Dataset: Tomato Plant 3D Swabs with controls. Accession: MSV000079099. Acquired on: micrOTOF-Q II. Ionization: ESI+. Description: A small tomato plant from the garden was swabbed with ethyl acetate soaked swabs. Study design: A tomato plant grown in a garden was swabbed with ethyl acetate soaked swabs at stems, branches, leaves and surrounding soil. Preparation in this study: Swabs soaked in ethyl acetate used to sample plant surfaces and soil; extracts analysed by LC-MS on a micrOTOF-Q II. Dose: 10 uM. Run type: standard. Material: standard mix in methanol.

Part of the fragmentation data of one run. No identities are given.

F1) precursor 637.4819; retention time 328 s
```
	263.206	10
	313.182	96
	314.183	33
	347.301	12
	381.275	5
	397.275	96
	398.276	23
	399.275	10
	400.261	6
	577.474	6
	634.426	15
	635.404	6
	637.485	100
```

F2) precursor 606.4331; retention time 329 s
```
	148.078	2
	190.116	5
	192.065	8
	216.135	3
	217.122	5
	234.141	4
	236.141	3
	258.155	8
	260.168	3
	276.165	26
	277.170	4
	278.175	4
	280.151	13
	286.148	3
	295.176	3
	304.153	22
	305.167	3
	321.136	7
	322.164	100
	323.177	16
	324.194	2
	388.278	8
	389.282	3
	416.268	2
	417.278	3
	433.268	7
	434.286	35
	435.302	3
	436.312	4
	437.281	4
	493.281	5
	546.413	7
	547.402	8
	595.440	4
	603.410	4
	604.387	4
```

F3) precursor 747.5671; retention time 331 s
```
	393.193	3
	394.183	3
	409.176	3
	411.206	6
	425.363	2
	505.307	4
	521.304	10
	522.305	2
	523.326	15
	524.316	5
	633.431	9
	634.424	3
	635.443	27
	636.445	6
	637.448	3
	638.430	2
	651.420	3
	685.483	3
	686.490	2
	738.076	3
	744.864	7
	745.046	2
	745.167	3
	745.550	18
	747.572	100
```

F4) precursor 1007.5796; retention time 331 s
```
	219.172	17
	300.165	12
	301.183	5
	425.353	22
	426.361	5
	443.210	8
	572.404	10
	605.400	7
	639.493	5
	768.563	6
	769.569	6
	828.576	6
	834.556	8
	939.597	100
	940.596	61
	941.603	29
	942.625	7
```

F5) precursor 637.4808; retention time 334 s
```
	263.195	5
	313.180	100
	314.179	11
	315.185	7
	347.298	6
	397.273	85
	398.279	23
	399.276	9
	438.296	7
	637.490	54
```

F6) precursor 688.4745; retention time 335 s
```
	159.085	5
	177.086	4
	189.092	5
	205.085	8
	233.085	7
	244.129	4
	251.092	35
	252.092	4
	262.145	4
	269.100	8
	288.120	6
	290.138	6
	306.133	4
	308.152	8
	325.165	6
	344.176	5
	407.166	4
	460.260	5
	464.213	7
	514.316	6
	516.329	25
	519.292	7
	572.383	5
	576.345	17
	579.310	6
	626.436	7
	627.443	5
	628.451	28
	629.458	16
	630.455	4
	631.416	19
	632.438	7
	633.434	4
	685.463	5
	686.455	18
	688.472	100
```

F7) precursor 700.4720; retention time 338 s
```
	165.052	2
	173.066	2
	201.131	1
	219.133	1
	228.142	4
	246.147	3
	256.132	7
	257.133	2
	274.146	11
	275.138	1
	284.131	1
	292.157	4
	302.142	10
	317.171	2
	318.176	2
	320.151	29
	321.157	8
	360.147	2
	416.203	14
	417.205	2
	445.251	2
	446.268	2
	472.263	2
	476.228	3
	528.330	29
	529.331	13
	530.334	2
	584.398	3
	585.391	2
	588.350	14
	589.354	6
	640.456	37
	641.458	16
	642.457	3
	698.500	2
	700.478	100
```

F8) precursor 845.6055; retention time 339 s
```
	150.130	5
	187.076	3
	189.085	5
	207.105	6
	233.083	3
	235.099	3
	251.096	8
	261.074	4
	279.088	34
	280.089	3
	297.098	14
	305.168	4
	431.202	3
	449.211	7
	450.206	3
	488.256	4
	506.268	3
	517.361	3
	543.325	3
	561.345	21
	562.343	7
	618.393	5
	621.360	3
	673.463	29
	674.472	16
	675.472	7
	730.523	4
	733.488	12
	734.489	8
	735.484	3
	785.591	40
	786.590	18
	787.599	6
	842.646	19
	843.644	8
	845.611	100
```

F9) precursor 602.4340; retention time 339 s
```
	179.082	5
	225.079	17
	281.137	11
	325.035	8
	376.171	8
	377.169	6
	378.180	17
	416.240	8
	433.254	25
	488.297	24
	489.296	9
	490.310	54
	491.319	12
	493.278	37
	545.381	45
	546.380	7
	599.461	11
	600.425	38
	602.438	100
```

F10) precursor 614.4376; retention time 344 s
```
	390.186	17
	446.253	3
	502.310	46
	503.322	15
	558.373	4
	612.402	4
	612.630	3
	614.437	100
```

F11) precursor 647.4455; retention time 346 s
```
	405.181	4
	423.195	20
	497.714	6
	509.358	6
	517.308	10
	518.299	4
	535.317	27
	536.322	11
	537.329	5
	647.445	100
```

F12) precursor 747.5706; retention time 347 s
```
	411.187	8
	521.296	14
	523.322	12
	524.291	5
	525.312	6
	633.423	22
	635.440	38
	636.428	6
	637.425	4
	687.482	5
	744.538	5
	745.037	3
	745.550	23
	747.567	100
```

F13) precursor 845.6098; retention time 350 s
```
	187.079	3
	205.090	5
	207.099	4
	233.085	13
	251.088	6
	261.077	23
	262.079	4
	275.121	4
	279.088	74
	280.099	9
	297.098	28
	298.095	5
	305.177	5
	409.177	4
	417.291	8
	418.302	4
	449.212	7
	491.230	4
	493.314	4
	543.335	5
	561.347	12
	604.359	5
	605.471	4
	621.369	6
	622.379	5
	673.456	19
	674.461	10
	733.479	15
	734.483	9
	785.591	14
	786.597	14
	787.596	4
	807.993	5
	842.640	5
	843.551	4
	845.608	100
```

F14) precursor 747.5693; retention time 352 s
```
	279.036	9
	409.177	16
	410.187	10
	521.306	30
	522.327	5
	603.899	7
	611.725	7
	633.435	45
	634.434	28
	635.463	12
	636.449	6
	744.554	7
	745.554	100
	746.039	6
	747.571	65
```

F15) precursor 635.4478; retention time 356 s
```
	226.962	3
	309.152	3
	409.174	9
	411.203	4
	412.204	5
	449.248	7
	521.306	19
	522.322	8
	523.323	21
	524.320	9
	577.372	4
	580.390	4
	632.349	6
	633.433	55
	635.448	100
```

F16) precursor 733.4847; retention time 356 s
```
	207.098	5
	209.098	2
	215.073	3
	233.085	3
	235.097	5
	251.091	2
	261.077	5
	279.086	32
	280.081	2
	281.106	3
	289.160	2
	297.097	11
	298.092	3
	305.174	3
	347.224	3
	410.239	2
	449.212	19
	492.329	2
	505.271	5
	506.271	3
	509.242	5
	561.340	19
	562.340	10
	617.389	6
	618.400	6
	619.390	3
	621.363	21
	622.370	8
	623.361	2
	673.464	42
	674.470	12
	675.464	7
	677.420	2
	730.529	12
	731.517	10
	733.486	100
```

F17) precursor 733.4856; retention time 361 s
```
	187.072	7
	191.072	8
	207.105	11
	233.084	15
	251.096	10
	261.074	22
	276.127	6
	279.088	64
	289.134	8
	294.139	22
	297.098	30
	305.170	7
	335.156	11
	353.166	9
	361.242	7
	391.286	15
	392.285	6
	418.306	7
	449.221	11
	450.221	7
	477.330	8
	505.273	6
	506.271	9
	561.344	19
	562.342	13
	618.410	6
	621.359	16
	622.367	8
	623.378	9
	673.464	35
	674.474	21
	675.471	9
	698.496	6
	730.523	15
	731.540	16
	733.488	100
```

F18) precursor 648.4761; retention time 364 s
```
	245.125	2
	276.158	2
	286.144	8
	322.173	3
	349.140	5
	360.210	2
	405.189	5
	407.231	2
	423.198	19
	424.204	4
	425.202	3
	440.526	2
	461.245	3
	462.278	2
	477.313	3
	479.260	3
	480.268	3
	490.357	3
	535.322	100
	536.327	27
	537.340	17
	538.344	3
	589.445	4
	591.378	12
	592.387	4
	645.528	2
	646.386	2
```

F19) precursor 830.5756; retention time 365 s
```
	150.129	11
	242.155	25
	259.100	9
	260.170	8
	270.145	15
	277.103	11
	288.165	21
	298.152	8
	305.178	8
	306.171	22
	316.151	11
	334.162	28
	335.167	15
	352.175	12
	374.155	14
	469.278	9
	486.284	18
	544.295	8
	546.292	20
	547.308	8
	573.399	9
	575.366	9
	598.402	16
	600.358	11
	656.408	15
	658.433	31
	710.527	28
	711.535	15
	718.462	17
	719.454	13
	768.536	18
	769.549	9
	770.557	43
	771.551	34
	828.564	31
	830.581	100
```

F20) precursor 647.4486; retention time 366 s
```
	190.138	1
	213.076	3
	286.140	2
	304.165	1
	305.172	1
	311.080	1
	315.101	1
	347.174	1
	349.116	1
	350.156	1
	363.173	1
	365.195	1
	378.274	1
	391.291	1
	405.197	2
	406.221	1
	407.192	1
	423.198	4
	425.213	1
	461.245	1
	477.316	3
	479.258	1
	480.249	1
	491.336	1
	535.323	24
	536.333	9
	537.337	8
	538.332	2
	589.445	4
	590.448	2
	591.387	1
	592.377	1
	598.377	1
	622.750	1
	645.444	1
	647.448	100
```

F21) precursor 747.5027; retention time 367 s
```
	205.088	17
	233.087	4
	251.094	46
	252.095	4
	269.107	10
	305.175	6
	351.103	4
	403.206	6
	442.262	3
	460.262	5
	461.250	4
	463.229	16
	464.233	4
	515.330	6
	520.288	5
	523.252	4
	572.381	6
	573.381	3
	575.356	25
	576.362	10
	577.362	4
	627.460	3
	632.417	5
	635.379	15
	636.380	7
	637.391	5
	666.531	5
	684.517	8
	685.530	6
	686.533	4
	687.478	38
	688.492	20
	689.500	4
	744.539	22
	745.544	19
	747.501	100
```

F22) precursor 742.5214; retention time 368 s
```
	220.164	6
	233.079	9
	251.096	24
	269.102	25
	280.151	8
	288.127	7
	290.133	10
	305.165	13
	308.152	26
	348.145	9
	403.207	14
	407.147	6
	458.241	8
	459.256	6
	460.262	40
	461.265	11
	463.245	13
	518.275	14
	519.275	10
	521.271	6
	570.376	6
	571.400	7
	572.388	43
	573.391	9
	575.362	21
	630.398	47
	631.401	18
	632.407	19
	633.424	8
	635.372	10
	662.924	6
	684.517	56
	685.523	34
	687.480	14
	703.931	8
	742.527	100
```

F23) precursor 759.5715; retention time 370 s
```
	136.117	1
	293.073	1
	311.070	1
	362.923	1
	405.195	3
	406.221	1
	423.198	7
	424.207	1
	517.306	2
	518.320	1
	535.320	19
	536.328	6
	537.329	1
	647.095	1
	647.445	38
	648.453	15
	649.459	5
	659.236	1
	664.604	1
	702.748	1
	713.417	1
	720.141	1
	727.523	1
	739.896	1
	740.260	1
	756.516	1
	757.237	1
	757.521	1
	759.575	100
```

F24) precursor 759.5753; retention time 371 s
```
	293.062	1
	405.185	2
	423.200	4
	424.202	2
	517.307	2
	518.319	1
	535.320	19
	536.324	4
	537.326	1
	548.382	1
	647.448	33
	648.451	15
	649.450	5
	650.457	1
	756.166	1
	757.565	1
	759.576	100
```

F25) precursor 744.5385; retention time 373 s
```
	174.128	4
	205.084	7
	251.092	24
	252.103	4
	269.100	7
	290.141	6
	308.154	8
	330.126	4
	331.148	3
	348.009	3
	381.243	4
	400.238	4
	458.248	4
	460.265	17
	463.222	4
	489.320	4
	515.332	4
	520.291	3
	570.381	3
	571.380	3
	572.396	18
	573.390	4
	575.365	4
	576.359	3
	627.463	4
	630.396	4
	631.405	5
	632.414	14
	633.410	8
	635.380	4
	683.497	4
	684.513	28
	685.517	17
	687.483	10
	742.527	17
	744.541	100
```

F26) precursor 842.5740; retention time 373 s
```
	150.121	4
	254.154	5
	272.166	9
	273.152	5
	279.081	7
	282.152	21
	297.091	4
	300.161	20
	301.162	5
	318.170	19
	319.170	4
	328.153	15
	346.166	34
	347.164	8
	364.174	8
	365.188	5
	386.154	7
	498.279	18
	499.288	7
	558.302	11
	559.305	7
	587.353	7
	588.356	7
	610.408	21
	611.415	15
	612.392	7
	670.432	16
	671.425	6
	722.531	18
	723.539	5
	730.453	10
	731.456	8
	782.552	45
	783.558	20
	784.578	8
	842.574	100
```

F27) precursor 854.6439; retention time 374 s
```
	388.138	8
	406.155	6
	500.264	6
	501.264	5
	518.269	32
	519.272	7
	520.287	4
	612.383	8
	613.361	4
	630.401	29
	631.395	17
	742.526	40
	743.528	24
	745.549	3
	791.052	5
	808.018	4
	852.576	4
	854.649	100
```

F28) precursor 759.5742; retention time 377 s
```
	228.139	1
	246.154	1
	256.133	1
	274.142	3
	292.152	1
	302.140	3
	311.074	1
	317.175	1
	320.149	7
	321.155	4
	360.138	3
	391.283	1
	405.183	1
	423.194	5
	424.203	1
	472.265	7
	473.269	2
	517.313	4
	518.310	3
	532.281	1
	535.320	15
	536.327	6
	537.323	2
	584.384	5
	585.401	3
	586.390	2
	644.410	5
	645.417	3
	647.446	37
	648.448	17
	649.455	5
	696.518	8
	697.512	5
	756.539	22
	757.539	13
	759.572	100
```

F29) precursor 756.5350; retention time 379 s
```
	168.101	2
	173.060	2
	246.155	4
	256.133	10
	257.141	2
	274.146	4
	284.126	3
	292.153	6
	302.135	14
	311.074	2
	317.174	5
	320.154	19
	321.157	5
	360.142	7
	405.192	4
	423.197	6
	472.268	25
	473.273	7
	501.312	4
	502.324	2
	532.290	5
	533.291	3
	535.324	16
	536.326	3
	584.393	32
	585.390	14
	586.388	4
	644.414	14
	645.414	5
	647.446	47
	648.450	7
	696.516	26
	697.519	14
	753.471	3
	754.463	6
	756.537	100
```

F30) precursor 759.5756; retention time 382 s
```
	150.127	1
	256.135	1
	274.147	1
	311.077	1
	320.154	1
	360.144	1
	405.186	1
	423.197	5
	424.197	1
	472.264	2
	473.265	1
	501.322	1
	517.313	2
	532.300	1
	535.324	12
	536.326	5
	537.330	1
	584.392	2
	585.396	1
	644.415	2
	645.419	1
	647.448	33
	648.452	15
	649.460	2
	696.512	2
	697.519	2
	756.537	8
	757.035	1
	757.541	5
	759.577	100
```

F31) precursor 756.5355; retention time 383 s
```
	150.127	4
	151.132	1
	228.142	1
	246.154	2
	253.076	1
	256.136	2
	274.142	4
	293.059	3
	311.071	2
	320.150	5
	321.155	2
	360.138	2
	361.149	1
	405.187	5
	423.197	13
	424.209	3
	454.265	1
	472.261	7
	473.276	2
	501.325	3
	514.278	1
	517.314	7
	532.284	4
	535.322	43
	536.332	5
	584.388	9
	585.405	3
	644.409	10
	645.419	3
	647.448	100
	648.452	18
	649.466	2
	696.517	9
	697.514	6
	698.519	2
	756.537	43
```

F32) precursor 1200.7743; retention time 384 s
```
	219.175	6
	220.178	1
	301.182	1
	480.739	1
	616.150	1
	681.437	1
	682.416	1
	731.397	1
	899.591	3
	900.596	2
	921.577	11
	922.588	7
	923.590	3
	978.863	1
	1015.498	1
	1078.776	1
	1100.428	1
	1136.692	1
	1172.364	1
	1197.820	1
	1198.737	1
	1200.774	100
```

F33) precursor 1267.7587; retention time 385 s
```
	921.568	3
	922.583	3
	1176.755	5
	1199.771	100
	1200.780	64
	1201.110	3
	1201.787	36
	1202.778	7
```

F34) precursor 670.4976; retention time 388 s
```
	316.121	1
	334.128	4
	335.129	1
	428.237	3
	429.239	1
	446.249	18
	447.253	7
	448.240	1
	494.974	2
	558.375	32
	559.378	17
	560.379	4
	666.778	1
	667.118	8
	667.464	3
	667.633	1
	667.798	2
	668.119	1
	668.452	2
	668.803	1
	670.498	100
```

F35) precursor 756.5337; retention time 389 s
```
	229.126	6
	256.143	10
	274.145	5
	320.150	6
	360.149	5
	405.186	11
	423.195	15
	472.255	5
	517.321	7
	535.320	59
	536.331	7
	575.434	4
	584.375	4
	644.425	3
	645.418	6
	647.447	100
	648.454	16
	649.459	4
	697.512	4
	756.533	83
```

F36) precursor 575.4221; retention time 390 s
```
	351.179	4
	352.180	1
	463.301	26
	464.311	6
	465.314	1
	575.428	100
```

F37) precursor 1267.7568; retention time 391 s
```
	921.571	8
	922.607	5
	1182.930	8
	1197.745	4
	1198.783	5
	1199.769	100
	1200.767	60
	1201.769	28
	1202.780	9
```

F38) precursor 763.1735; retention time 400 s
```
	149.043	4
	281.046	6
	283.055	5
	285.032	3
	299.068	4
	301.075	3
	302.063	3
	326.972	2
	341.016	8
	344.977	4
	356.074	2
	357.069	4
	359.043	5
	360.032	3
	361.020	8
	362.034	6
	405.183	3
	415.038	3
	416.027	4
	417.039	4
	432.098	4
	535.324	7
	536.319	4
	575.440	3
	647.445	15
	759.574	13
	760.575	23
	761.594	7
	763.180	100
```

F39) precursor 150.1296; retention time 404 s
```
	120.081	2
	122.098	1
	134.097	8
	135.105	52
	136.108	6
	148.111	1
	150.129	100
```

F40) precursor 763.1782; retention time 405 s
```
	148.929	6
	282.053	18
	283.044	7
	299.063	8
	300.063	6
	301.056	11
	342.038	7
	343.008	5
	355.060	9
	356.058	5
	359.046	7
	360.021	4
	361.025	6
	363.013	5
	423.197	4
	535.326	8
	536.313	7
	647.448	17
	648.461	17
	649.452	8
	759.330	4
	759.575	31
	760.578	18
	761.586	28
	763.179	100
```
